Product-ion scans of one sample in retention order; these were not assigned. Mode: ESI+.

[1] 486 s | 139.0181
dominant (over 50%): m/z 56.9654
minor (4 to 15%): m/z 97.9915

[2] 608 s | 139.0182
dominant (over 50%): m/z 56.9654
minor (4 to 15%): m/z 97.9915
trace (up to 4%): m/z 98.0965

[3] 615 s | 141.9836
dominant (over 50%): m/z 118.9676
major (15 to 50%): m/z 113.1077
minor (4 to 15%): m/z 141.9843; 128.9639; 100.9574; 99.1002; 97.0847; 96.0809; 59.9310
trace (up to 4%): m/z 129.9384; 125.1165; 114.0108; 77.9967; 71.0692

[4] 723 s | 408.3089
dominant (over 50%): m/z 250.1782; 81.0188
major (15 to 50%): m/z 266.1730; 221.1755; 178.1204; 94.0265
minor (4 to 15%): m/z 248.1631; 236.1627; 220.1673; 206.1520; 192.1364; 164.1045; 150.0893; 136.0733; 122.0576; 108.0421; 95.0343
trace (up to 4%): m/z 406.2950; 362.3061

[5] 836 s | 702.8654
dominant (over 50%): m/z 226.9518; 158.9644
major (15 to 50%): m/z 362.9264; 90.9767
minor (4 to 15%): m/z 294.9397

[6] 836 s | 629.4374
dominant (over 50%): m/z 561.4502
major (15 to 50%): m/z 90.9769
minor (4 to 15%): m/z 590.6412; 283.2278; 193.1059; 154.1585; 91.8876; 89.0672; 81.0802; 70.0064; 61.0231

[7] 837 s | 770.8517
dominant (over 50%): m/z 226.9519
major (15 to 50%): m/z 362.9264; 158.9644; 90.9767
minor (4 to 15%): m/z 430.9143
trace (up to 4%): m/z 294.9388

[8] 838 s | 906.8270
dominant (over 50%): m/z 226.9519
major (15 to 50%): m/z 362.9272; 158.9643; 90.9768
minor (4 to 15%): m/z 430.9133

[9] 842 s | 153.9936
dominant (over 50%): m/z 101.0112; 90.0009
major (15 to 50%): m/z 113.0168; 99.0061; 98.0074; 89.0021
minor (4 to 15%): m/z 142.9732; 137.9677; 135.9703; 119.9572; 117.9596; 112.9668; 112.0181; 110.0165; 92.0060; 80.9955; 71.9406
trace (up to 4%): m/z 140.9756; 118.9598

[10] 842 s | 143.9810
dominant (over 50%): m/z 120.9651; 79.0182
major (15 to 50%): m/z 88.0234; 70.0130
minor (4 to 15%): m/z 143.9812; 102.9546; 91.0282; 89.0215; 80.0162; 61.9284; 56.9654
trace (up to 4%): m/z 72.0813; 71.0110; 61.0079; 59.0609

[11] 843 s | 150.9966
dominant (over 50%): m/z 87.0042
major (15 to 50%): m/z 128.0194; 113.9639; 112.9669; 98.0138; 77.9991
minor (4 to 15%): m/z 131.9744; 110.0202; 100.0245; 96.0094; 89.0084
trace (up to 4%): m/z 130.9776; 105.0035; 68.9431

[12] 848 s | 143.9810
dominant (over 50%): m/z 79.0182
major (15 to 50%): m/z 88.0233; 70.0130; 56.9654
minor (4 to 15%): m/z 91.0280; 82.0227; 80.0162; 61.0078
trace (up to 4%): m/z 120.9651; 100.0331; 71.0109

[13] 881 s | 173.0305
dominant (over 50%): m/z 150.0144; 122.0194
major (15 to 50%): m/z 132.0038
minor (4 to 15%): m/z 149.9408; 131.9299; 113.9639; 99.0034
trace (up to 4%): m/z 149.9802; 90.9035; 72.9375

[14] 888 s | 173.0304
dominant (over 50%): m/z 150.0145; 122.0194
major (15 to 50%): m/z 132.0038
minor (4 to 15%): m/z 149.9408; 131.9302; 113.9639; 99.0035
trace (up to 4%): m/z 149.9810; 148.9773; 104.0087

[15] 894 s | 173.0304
dominant (over 50%): m/z 150.0145; 122.0195
major (15 to 50%): m/z 132.0038
minor (4 to 15%): m/z 149.9801; 149.9408; 131.9299; 113.9639; 99.0035
trace (up to 4%): m/z 148.9772; 130.9669; 90.9035

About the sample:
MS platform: Q Exactive
Sample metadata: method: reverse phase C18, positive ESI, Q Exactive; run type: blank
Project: Burger ingredients common human diet
Accession: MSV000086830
